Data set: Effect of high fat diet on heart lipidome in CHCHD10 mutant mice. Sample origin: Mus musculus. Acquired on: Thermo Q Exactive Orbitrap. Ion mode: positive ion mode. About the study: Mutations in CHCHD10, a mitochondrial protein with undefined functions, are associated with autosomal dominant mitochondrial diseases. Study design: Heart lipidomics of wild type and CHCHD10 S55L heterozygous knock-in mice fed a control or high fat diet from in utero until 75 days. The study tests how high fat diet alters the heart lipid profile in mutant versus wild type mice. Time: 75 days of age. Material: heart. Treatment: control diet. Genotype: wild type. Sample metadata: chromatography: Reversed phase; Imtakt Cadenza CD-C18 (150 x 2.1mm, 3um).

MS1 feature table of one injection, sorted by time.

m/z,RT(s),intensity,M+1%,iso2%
895.7706,1483,1.6e6,-,-
977.8335,1483,1.0e6,-,-
786.6010,1483,9.4e5,-,-
946.7839,1483,8.6e5,71,-
768.5534,1483,8.6e5,-,-
821.7416,1483,6.2e5,-,-
997.8958,1483,5.4e5,-,-
972.8038,1483,3.7e5,-,-
838.7843,1484,5.1e6,63,18
832.7745,1484,1.6e6,55,-
921.7860,1484,1.5e6,-,-
992.8605,1484,1.3e6,81,-
870.7574,1484,9.1e5,-,-
1088.8989,1484,7.8e5,85,-
750.5565,1484,4.2e5,-,-
717.6354,1484,3.7e5,-,-
1006.8780,1486,5.4e6,74,-
879.7441,1486,1.2e6,-,-
831.8024,1486,8.0e5,-,-
975.7752,1486,6.0e5,-,-
617.5493,1486,4.5e5,-,-
1019.8823,1486,3.8e5,-,-
892.7809,1486,3.6e5,-,-
660.9526,1486,3.5e5,-,-
968.8607,1487,2.9e6,-,-
906.7611,1487,1.4e6,-,-
820.7377,1487,1.1e6,-,-
1062.8837,1487,8.7e5,81,-
765.5775,1487,7.3e5,-,-
794.5653,1487,6.1e5,-,-
535.5082,1487,6.1e5,-,-
843.7798,1487,6.1e5,78,-
865.7635,1487,6.0e5,-,-
627.5335,1487,5.5e5,-,-
853.7242,1487,5.2e5,-,-
695.5725,1487,4.2e5,-,-
844.7377,1487,3.9e5,-,-
563.5393,1488,1.4e6,46,-
561.5233,1488,1.1e6,-,-
1020.7794,1488,5.8e5,-,-
834.7894,1489,6.7e6,52,18
886.8217,1489,4.9e6,68,-
1000.9249,1489,4.9e6,73,28
808.7741,1489,1.8e6,71,-
961.8199,1489,1.7e6,-,-
994.8736,1489,1.4e6,-,-
587.5393,1489,1.2e6,41,-
673.5905,1489,9.4e5,-,-
589.5546,1489,8.4e5,-,-
794.7232,1489,5.7e5,-,-
951.7756,1490,2.1e6,53,-
1040.9572,1490,1.1e6,62,-
814.6666,1490,7.7e5,-,-
631.5650,1492,3.0e6,45,-
905.9096,1492,1.8e6,-,-
537.5234,1492,1.3e6,-,-
391.2841,1492,9.4e5,-,-
925.7597,1493,3.1e6,74,33
905.9285,1493,3.0e6,-,-
963.8563,1493,1.6e6,-,-
995.8812,1493,1.3e6,-,-
994.7614,1493,1.2e6,-,-
900.7507,1493,1.1e6,38,-
948.8919,1494,6.3e6,66,22
834.6007,1494,2.5e6,-,-
810.5998,1494,2.3e6,-,-
905.7592,1494,2.3e6,-,-
788.6166,1494,1.5e6,-,-
786.5986,1494,1.3e6,-,-
922.8769,1494,1.2e6,77,-
793.5580,1494,1.1e6,-,-
795.6259,1494,9.8e5,-,-
1042.9088,1494,6.7e5,-,-
550.6288,1494,3.4e5,-,-
991.9339,1495,1.0e6,-,-
989.8711,1495,1.0e6,-,-
1026.9382,1495,8.7e5,-,-
591.5704,1495,5.3e5,-,-
579.5345,1496,3.5e6,37,-
962.8523,1496,1.8e6,-,-
936.8917,1496,1.6e6,49,-
1032.8915,1496,1.5e6,89,-
899.7441,1496,1.4e6,-,-
937.8040,1496,8.0e5,-,-
388.3420,1496,6.8e5,-,-
858.7578,1498,8.5e5,-,-
915.7742,1498,4.6e5,-,-
372.3189,1499,1.2e6,-,-
716.6323,1499,6.1e5,52,-
704.6317,1499,4.7e5,-,-
941.7902,1499,4.0e5,85,-
629.5495,1499,4.0e5,-,-
974.8167,1499,3.4e5,-,-
968.7505,1500,5.7e5,29,-
848.8054,1500,4.7e5,51,-
822.7912,1500,3.2e5,-,-
1008.8920,1501,5.1e6,79,-
857.7561,1501,1.7e6,-,-
906.7600,1501,8.8e5,-,-
859.7619,1501,5.1e5,-,-
923.7433,1501,4.9e5,-,-
1027.9423,1501,4.2e5,-,-
975.8305,1501,3.7e5,-,-
853.7246,1501,3.7e5,-,-
912.8355,1502,5.6e6,70,-
970.8781,1502,4.7e6,66,-
938.8517,1502,4.3e6,-,-
1034.9077,1502,1.6e6,67,-
671.5728,1502,1.6e6,43,-
987.8326,1502,9.2e5,51,-
338.3415,1502,6.3e5,-,-
917.7905,1502,5.8e5,-,-
794.7227,1502,4.9e5,-,-
714.6173,1502,4.5e5,-,-
1014.8858,1502,4.2e5,97,-
1013.8505,1502,3.9e5,-,-
866.7653,1502,3.6e5,-,-
815.6729,1502,3.5e5,-,-
985.8197,1502,3.2e5,-,-
866.8150,1504,1.9e6,60,23
692.6332,1504,1.3e6,45,-
839.7466,1504,5.9e5,49,-
1181.0424,1504,5.5e5,-,-
897.7282,1504,5.0e5,-,-
891.7771,1504,4.6e5,43,-
880.7477,1505,5.9e5,-,-
1040.8990,1505,3.9e5,-,-
760.5841,1506,1.9e6,55,-
792.5529,1506,1.7e6,-,-
788.6153,1506,1.4e6,41,-
811.6026,1506,9.7e5,39,-
836.6130,1506,8.0e5,-,-
808.7743,1506,7.8e5,49,-
782.5686,1506,6.6e5,39,-
1090.9144,1506,6.3e5,86,-
734.5687,1506,5.8e5,-,-
787.6037,1506,5.8e5,-,-
776.5573,1506,4.9e5,-,-
750.5592,1506,4.5e5,71,21
1155.0253,1506,3.8e5,81,-
1060.9237,1506,3.3e5,-,-
1020.8940,1507,5.6e5,90,109
769.5564,1507,3.7e5,-,-
718.6486,1507,3.7e5,-,-
526.4316,1507,3.3e5,-,-
1182.0451,1507,3.2e5,-,-
589.5550,1508,3.6e6,47,-
867.7766,1508,3.5e6,47,19
1028.9560,1508,1.2e6,65,-
845.7945,1508,1.2e6,63,26
871.8101,1508,5.2e5,51,-
659.5969,1508,3.2e5,-,-
759.6372,1508,3.2e5,-,-
841.7607,1510,2.4e6,55,21
819.7777,1510,1.2e6,70,14
996.8914,1510,1.2e6,64,-
893.7920,1510,1.0e6,65,-
946.9162,1510,8.6e5,74,-
591.5702,1510,8.5e5,38,-
920.9001,1510,7.5e5,58,-
632.5284,1510,5.1e5,55,-
995.8378,1510,4.9e5,60,-
1068.9856,1510,4.1e5,83,18
676.9991,1510,3.7e5,-,-
552.5063,1510,3.4e5,-,-
618.5131,1510,3.3e5,-,-
990.8846,1511,4.7e6,80,-
963.8323,1511,3.6e6,48,-
537.5234,1511,3.0e6,38,9
1042.9712,1511,1.5e6,80,27
989.8487,1511,1.1e6,-,-
979.8066,1511,6.7e5,75,20
810.7899,1512,3.6e6,49,17
1016.9561,1512,3.0e6,65,31
1002.9407,1512,2.0e6,62,24
806.5686,1512,1.5e6,47,24
1016.8986,1512,1.3e6,83,-
953.7912,1512,1.0e6,59,25
835.6034,1512,9.7e5,-,-
633.5810,1512,8.8e5,40,-
565.5541,1512,6.5e5,-,-
631.5652,1512,5.6e5,-,-
1022.7955,1512,5.1e5,77,-
566.5576,1512,4.0e5,-,-
787.6678,1512,3.8e5,-,-
796.6314,1512,3.7e5,-,-
793.7623,1512,3.4e5,66,-
790.5362,1512,3.3e5,-,-
911.8016,1513,4.8e6,53,19
949.8950,1513,9.0e5,59,25
664.4570,1513,6.5e5,41,-
815.7447,1513,5.5e5,48,-
758.5684,1513,4.7e5,-,-
748.5271,1513,4.3e5,-,-
818.7957,1513,3.4e5,-,-
939.8598,1514,3.2e6,-,-
940.8674,1514,3.1e6,-,-
990.9396,1514,2.3e6,69,18
976.9242,1514,1.8e6,53,21
764.5740,1514,1.4e6,-,-
